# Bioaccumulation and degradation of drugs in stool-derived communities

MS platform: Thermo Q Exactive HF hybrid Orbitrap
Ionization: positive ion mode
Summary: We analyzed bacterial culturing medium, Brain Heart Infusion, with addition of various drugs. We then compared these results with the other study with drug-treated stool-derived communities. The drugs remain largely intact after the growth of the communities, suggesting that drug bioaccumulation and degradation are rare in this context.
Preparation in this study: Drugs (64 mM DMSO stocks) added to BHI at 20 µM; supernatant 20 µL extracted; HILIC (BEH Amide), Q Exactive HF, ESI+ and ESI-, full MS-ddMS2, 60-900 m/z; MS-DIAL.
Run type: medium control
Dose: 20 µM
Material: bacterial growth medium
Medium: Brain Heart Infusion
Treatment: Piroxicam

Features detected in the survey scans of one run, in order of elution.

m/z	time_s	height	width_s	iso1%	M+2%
69.7058	127	4.0e5	4	-	-
238.1915	127	3.4e6	2	15	-
329.2267	127	1.8e6	6	-	-
562.3351	127	1.8e6	2	-	-
282.1925	127	1.2e6	2	-	-
207.1238	127	1.1e6	2	-	-
649.3324	127	1.1e6	4	-	-
673.3194	127	1.0e6	2	40	-
271.1650	127	9.2e5	4	-	-
314.1789	127	7.0e5	4	-	-
69.7046	127	7.0e5	3	-	-
482.2974	127	6.6e5	2	-	-
431.2322	127	6.3e5	5	-	-
261.1447	127	5.5e5	6	-	-
394.2339	127	5.5e5	4	-	-
249.1603	127	5.1e5	4	-	-
385.2085	127	5.0e5	12	-	-
156.8352	127	3.6e5	3	-	-
225.1233	128	1.1e6	3	-	-
287.1712	128	9.0e5	2	-	-
150.0774	128	8.7e5	2	-	-
694.4134	128	7.9e5	2	-	-
386.2761	128	7.0e5	5	-	-
196.1162	128	6.7e5	5	-	-
233.1033	128	6.4e5	2	-	-
387.2602	128	5.1e5	2	-	-
140.0898	128	4.4e6	2	-	-
357.2285	128	3.4e6	2	-	-
83.0496	128	3.0e6	2	-	-
169.0971	128	2.7e6	3	-	-
195.1607	128	2.6e6	2	-	-
344.1818	128	1.5e6	3	-	-
350.2071	128	7.3e5	3	-	-
544.3138	128	7.1e5	2	-	-
67.5474	128	6.5e5	2	-	-
137.0711	128	5.9e5	2	-	-
226.1185	128	4.7e5	3	-	-
685.3654	128	3.9e5	2	-	-
282.1816	128	3.6e5	6	-	-
304.1767	129	3.9e6	2	-	-
324.1456	129	3.0e6	2	-	-
224.1758	129	2.5e6	2	-	-
297.1268	129	2.5e6	2	-	-
528.2489	129	1.6e6	2	-	-
207.1130	129	1.1e6	3	-	-
118.0977	129	8.3e5	2	-	-
273.1448	129	8.0e5	2	-	-
275.1059	129	5.3e5	2	-	-
176.0819	129	5.0e5	2	-	-
98.0716	129	4.1e5	3	-	-
285.1558	129	3.5e5	2	-	-
754.4496	129	8.3e5	2	-	-
680.3978	129	7.2e5	3	-	-
364.2233	129	5.5e5	2	-	-
396.2243	129	4.8e5	2	-	-
172.0969	129	4.5e5	2	-	-
686.3994	129	3.6e5	2	-	-
183.1128	129	1.9e6	3	11	-
304.1657	129	1.8e6	3	-	-
242.1135	129	1.2e6	4	-	-
335.0438	129	1.1e6	5	-	-
479.2866	129	8.7e5	2	-	-
413.2755	129	7.4e5	5	-	-
214.1073	129	6.9e5	3	-	-
346.1608	129	6.1e5	2	-	-
253.1185	129	4.6e5	5	-	-
293.1721	130	3.7e6	2	-	-
524.3445	130	3.1e6	3	30	-
235.1839	130	3.0e6	3	-	-
110.0715	130	2.5e6	2	-	-
257.1008	130	2.3e6	2	-	-
117.1024	130	1.3e6	3	-	-
234.1115	130	1.3e6	2	-	-
202.1551	130	1.1e6	3	-	-
550.3357	130	1.0e6	2	-	-
273.0746	130	9.9e5	2	-	-
513.2687	130	9.8e5	2	-	-
673.4029	130	9.8e5	2	-	-
374.2760	130	7.6e5	3	-	-
235.0891	130	7.3e5	4	-	-
223.1444	130	6.3e5	3	-	-
497.3451	130	5.9e5	3	-	-
630.3644	130	4.8e5	2	-	-
507.2093	130	4.1e5	5	-	-
546.3272	130	3.8e5	3	-	-
271.1402	130	3.5e5	5	-	-
725.3985	130	4.2e6	2	37	-
581.3662	130	1.6e6	2	36	-
173.1285	130	1.5e6	3	-	-
126.0664	130	1.4e6	3	-	-
229.1548	130	1.4e6	4	-	-
549.3396	130	1.3e6	1	-	-
399.2600	130	1.1e6	6	27	-
76.0762	130	9.8e5	3	-	-
790.4129	130	9.0e5	5	34	-
158.0964	130	8.5e5	2	-	-
441.2231	130	7.5e5	4	-	-
224.1505	130	5.7e5	2	-	-
582.3971	130	4.5e5	3	-	-
157.1337	130	4.2e5	3	-	-
255.1340	130	4.0e5	6	-	-
758.4554	130	3.9e5	2	-	-
122.8198	130	3.6e5	2	-	-
314.1495	130	3.5e5	4	-	-
122.8223	130	3.3e5	2	-	-
217.1078	130	3.2e5	3	-	-
221.1035	131	2.9e6	2	-	-
386.1685	131	2.3e6	2	-	-
631.3198	131	2.0e6	2	-	-
282.1563	131	1.5e6	3	-	-
657.3973	131	1.3e6	2	42	-
433.2447	131	9.5e5	4	32	-
422.2401	131	9.2e5	2	-	-
732.4659	131	7.0e5	2	-	-
401.2759	131	6.6e5	3	-	-
498.3281	131	5.7e5	2	-	-
220.1082	131	5.0e5	3	-	-
616.3815	131	4.6e5	2	-	-
414.1878	131	3.8e5	4	-	-
276.1708	131	4.1e6	2	-	-
393.2359	131	3.1e6	2	-	-
360.1950	131	2.7e6	8	19	-
90.0553	131	2.4e6	15	-	-
326.1712	131	1.5e6	6	-	-
305.1498	131	1.4e6	2	-	-
225.1598	131	9.3e5	3	-	-
602.3665	131	7.9e5	3	-	-
60.5459	131	5.8e5	2	-	-
170.0813	131	4.5e5	3	-	-
60.5469	131	4.2e5	2	-	-
145.0972	131	3.6e5	2	-	-
336.1376	131	3.2e5	3	-	-
207.0878	132	3.2e6	2	-	-
303.1062	132	2.4e6	2	-	-
638.3872	132	2.0e6	2	37	-
210.1601	132	1.3e6	2	-	-
548.2580	132	1.2e6	2	-	-
181.0972	132	1.1e6	5	-	-
259.1653	132	9.8e5	2	-	-
618.3613	132	8.3e5	2	-	-
414.2348	132	6.9e5	2	-	-
321.1448	132	6.3e5	2	-	-
419.1902	132	5.5e5	2	-	-
399.2728	132	5.4e5	2	-	-
477.2715	132	5.3e5	4	-	-
349.1760	132	5.3e5	2	-	-
240.1231	132	5.0e5	2	-	-
519.2935	132	4.4e5	2	-	-
181.0721	132	4.4e5	2	-	-
436.2194	132	4.1e5	2	-	-
62.0357	132	3.8e5	3	-	-
219.1241	132	3.6e5	2	-	-
243.1835	132	3.3e5	3	-	-
213.1234	132	4.5e6	3	10	-
229.0642	132	3.8e6	2	-	-
251.1140	132	3.5e6	2	17	-
455.2618	132	3.5e6	2	21	-
115.0868	132	3.2e6	2	-	-
185.1285	132	2.4e6	3	12	-
153.0540	132	2.2e6	2	-	-
376.1605	132	1.8e6	2	-	-
258.1086	132	1.8e6	2	-	-
461.3338	132	1.6e6	2	19	-
428.2506	132	1.3e6	2	-	-
225.0870	132	1.3e6	2	-	-
271.1653	132	1.3e6	2	-	-
236.1759	132	1.2e6	2	-	-
378.1659	132	1.1e6	2	-	-
355.1613	132	1.0e6	2	-	-
547.2977	132	9.4e5	2	32	-
182.0813	132	8.8e5	2	-	-
232.1677	132	8.7e5	4	-	-
210.1104	132	7.4e5	3	-	-
210.1355	132	7.4e5	2	-	-
99.3006	132	6.5e5	2	-	-
172.9564	132	6.4e5	3	-	-
135.0303	132	6.2e5	2	-	-
259.1290	132	5.8e5	3	-	-
317.1710	132	5.0e5	2	-	-
170.0925	132	4.9e5	2	-	-
228.1347	132	4.6e5	4	-	-
442.2660	132	4.2e5	2	-	-
99.3027	132	4.2e5	2	-	-
264.2436	132	4.1e5	2	-	-
314.2075	132	4.0e5	2	-	-
415.2188	132	3.9e5	4	-	-
588.3064	132	3.8e5	2	-	-
720.3820	132	3.6e5	2	-	-
724.4005	132	3.6e5	3	-	-
394.1765	132	3.5e5	2	-	-
404.1331	132	3.1e6	2	12	-
358.1428	132	2.2e6	3	18	-
235.0748	132	1.9e6	3	-	-
239.1390	132	1.8e6	2	14	-
604.3457	132	1.6e6	2	32	-
268.1040	132	1.4e6	2	-	-
240.1707	132	1.4e6	2	-	-
209.1286	132	1.3e6	5	-	-
335.1460	132	1.2e6	2	-	-
88.0761	132	1.2e6	3	-	-
346.2339	132	1.0e6	4	-	-
258.1337	132	1.0e6	3	-	-
140.0819	132	9.6e5	2	-	-
351.2023	132	8.7e5	2	-	-
358.2085	132	8.2e5	2	-	-
302.1711	132	8.1e5	2	-	-
185.0921	132	7.6e5	2	-	-
217.1547	132	6.8e5	2	-	-
279.1008	132	6.6e5	2	-	-
232.1291	132	5.7e5	3	-	-
183.0765	132	5.6e5	3	-	-
379.1977	132	5.6e5	2	-	-
145.1336	132	5.3e5	2	-	-
123.0555	132	5.3e5	8	-	-
190.1075	132	5.3e5	2	-	-
236.0588	132	5.1e5	3	-	-
189.1234	132	4.3e5	4	-	-
318.1659	132	4.0e5	3	-	-
298.2278	132	3.7e5	2	-	-
553.2984	132	3.3e5	4	-	-
255.0802	132	3.2e5	2	-	-
689.4346	133	2.2e6	3	39	7
484.3131	133	8.8e5	2	-	-
429.2346	133	7.7e5	2	-	-
279.6680	133	6.7e5	2	-	-
199.1078	133	6.3e5	5	-	-
250.1188	133	4.9e5	3	-	-
132.5722	133	4.2e5	2	-	-
344.1818	133	2.6e6	2	15	-
345.2213	133	1.7e6	2	27	-
225.1235	133	1.5e6	3	-	-
317.1819	133	1.1e6	3	-	-
203.1294	133	8.8e5	2	-	-
265.6523	133	4.1e5	2	-	-
483.2873	133	4.0e5	2	-	-
291.1341	133	3.6e5	3	-	-
373.2447	133	3.5e5	5	-	-
171.0765	133	3.5e5	3	-	-
338.1824	134	2.1e6	2	16	-
233.1035	134	2.1e6	2	-	-
419.2322	134	2.0e6	2	16	-
162.0762	134	8.0e5	3	-	-
193.0973	134	6.5e5	3	-	-
228.1231	134	6.5e5	2	-	-
303.2109	134	5.4e5	3	-	-
653.3397	134	4.9e5	4	-	-
219.0976	134	4.8e5	3	-	-
136.0759	134	3.3e5	8	-	-
343.1878	134	3.1e6	2	15	13
713.0675	134	2.7e6	3	15	80
709.0732	134	1.2e6	3	-	-
329.1499	134	1.1e6	2	-	-
474.2352	134	7.1e5	3	47	-
130.0500	134	4.7e5	7	-	-
446.0539	134	4.1e5	2	-	-
499.0577	134	3.7e5	2	-	-
272.1239	134	3.7e5	2	-	-
497.0606	134	3.5e5	2	-	-
63.5394	134	2.8e6	2	-	-
711.0703	134	2.4e6	3	-	-
717.0612	134	1.3e6	3	-	-
719.0583	134	5.7e5	3	-	-
226.1185	134	5.0e5	3	-	-
334.1398	134	4.6e5	2	-	-
338.0503	134	4.4e5	3	-	-
444.0569	134	3.9e5	2	-	-
174.0762	134	3.4e5	2	-	-
132.0657	135	3.0e6	2	-	-
202.0823	135	2.5e6	2	-	-
247.1080	135	2.3e6	2	-	-
160.1081	135	2.2e6	3	-	-
146.0812	135	1.7e6	3	-	-
279.0978	135	1.1e6	2	13	-
185.0557	135	1.1e6	2	-	-
229.0833	135	6.8e5	2	-	-
375.1912	135	1.5e6	2	-	-
63.7904	135	1.2e6	2	-	-
157.1085	135	1.1e6	3	-	-
336.1920	135	1.1e6	3	-	-
253.0304	135	8.8e5	2	-	-
371.1928	135	6.2e5	2	-	-
427.2072	135	6.0e5	2	-	-
171.1129	135	5.3e5	4	-	-
180.1020	135	3.8e5	2	-	-
559.8183	135	3.8e5	2	-	-
445.3021	135	3.7e5	3	-	-
213.0869	135	3.5e5	2	-	-
141.1023	136	3.7e6	2	-	-
273.1918	136	2.0e6	2	-	-
490.2762	136	1.5e6	3	-	-
199.0715	136	9.9e5	4	-	-
159.1241	136	9.6e5	2	-	-
86.9090	136	6.5e5	2	-	-
417.2168	136	6.3e5	4	-	-
368.2183	136	6.3e5	2	-	-
249.1238	136	5.5e5	2	-	-
194.1289	136	4.7e5	2	-	-
167.1178	136	4.7e5	2	-	-
227.1391	136	2.9e6	2	-	-
216.0979	136	2.6e6	4	-	-
408.2241	136	1.8e6	2	-	-
196.0968	136	1.6e6	2	-	-
210.1007	136	1.5e6	2	-	-
287.1716	136	1.4e6	2	-	-
84.9117	136	1.2e6	2	-	-
235.1440	136	7.4e5	2	-	-
110.0716	136	6.6e5	2	-	-
201.1236	136	4.7e5	2	-	-
229.0642	136	3.6e6	2	-	-
260.1429	136	3.3e6	2	-	-
84.0812	136	3.2e6	2	-	-
477.2379	136	1.5e6	3	-	-
269.1261	136	1.3e6	2	-	-
601.3350	136	1.2e6	2	-	-
189.1133	136	7.7e5	2	-	-
288.1556	136	5.7e5	4	-	-
712.4141	136	4.6e5	3	-	-
146.0601	137	3.2e6	2	-	-
499.1986	137	2.8e6	2	27	-
409.1872	137	1.7e6	2	-	-
215.1390	137	1.2e6	3	-	-
297.1323	137	1.1e6	2	-	-
96.3098	137	9.6e5	2	-	-
170.0600	137	8.8e5	1	-	-
96.3117	137	7.6e5	2	-	-
211.1441	137	5.3e5	3	-	-
468.2456	137	4.9e5	2	-	-
210.1286	137	4.7e6	2	-	-
91.0546	137	3.1e6	2	-	-
144.0809	137	3.0e6	2	-	-
159.0918	137	2.6e6	2	-	-
553.3346	137	2.0e6	5	43	-
145.1084	137	1.9e6	2	-	-
206.0947	137	1.5e6	2	-	-
132.0809	137	1.4e6	2	-	-
190.0863	137	1.0e6	2	-	-
148.0758	137	8.4e5	2	-	-
119.0732	137	8.1e5	2	-	-
523.0550	137	7.5e5	2	-	-
105.0702	137	6.7e5	2	-	-
104.0627	137	6.2e5	2	-	-
112.8960	138	3.5e6	4	-	-
457.1964	138	3.5e6	2	-	-
130.0651	138	2.6e6	2	-	-
484.0436	138	2.5e6	2	-	-
353.1376	138	1.5e6	2	-	-
315.1818	138	1.4e6	2	-	-
315.9308	138	1.4e6	2	-	-
77.0395	138	1.4e6	2	-	-
93.0702	138	1.4e6	2	-	-
114.8930	138	1.2e6	3	-	-
201.0889	138	1.2e6	4	-	-
207.1130	138	1.2e6	2	-	-
317.9283	138	6.7e5	2	-	-
272.1605	138	5.2e5	3	-	-
528.9947	138	2.7e6	2	-	-
244.0929	138	1.6e6	3	-	-
591.2904	138	1.5e6	4	-	-
545.1181	138	1.4e6	2	-	-
112.0508	138	1.2e6	2	-	-
607.1696	138	6.1e5	2	-	-
378.1194	138	5.1e5	3	-	-
131.1180	138	4.5e6	2	-	-
409.9207	138	3.6e6	2	-	-
206.8860	138	2.9e6	2	-	-
282.0487	138	2.8e6	3	-	-
404.1350	138	1.8e6	3	-	-
114.0915	138	1.3e6	41	-	-
331.1167	138	1.1e6	2	-	-
146.1652	138	1.0e6	6	-	-
117.1024	138	1.0e6	3	-	-
208.8841	138	7.6e5	3	-	-
411.0485	139	2.9e6	2	-	-
124.9227	139	2.1e6	2	-	-
433.2449	139	2.1e6	3	-	-
252.0457	139	2.1e6	4	-	-
399.2603	139	1.8e6	7	35	-
471.2010	139	1.7e6	2	-	-
437.2162	139	1.6e6	4	-	-
292.8454	139	1.4e6	2	-	-
302.1500	139	1.3e6	3	-	-
79.9902	139	8.4e5	2	-	-
375.9365	139	4.4e6	2	-	-
461.0258	139	1.7e6	2	-	-
293.9731	139	1.5e6	2	-	-
459.8981	139	1.5e6	2	-	-
249.1268	139	9.4e5	3	-	-
173.1285	139	2.6e6	3	-	-
345.1845	139	2.1e6	2	-	-
131.6776	139	2.1e6	2	-	-
427.2187	139	2.1e6	2	-	-
132.5285	139	2.1e6	2	-	-
87.0939	139	1.6e6	2	-	-
465.1745	139	1.6e6	2	-	-
305.0665	139	1.6e6	3	-	-
301.0950	139	1.3e6	4	-	-
558.3132	139	9.2e5	2	-	-
488.0968	139	7.7e5	2	-	-
75.0322	139	7.3e5	3	-	-
442.2661	139	5.6e5	3	-	-
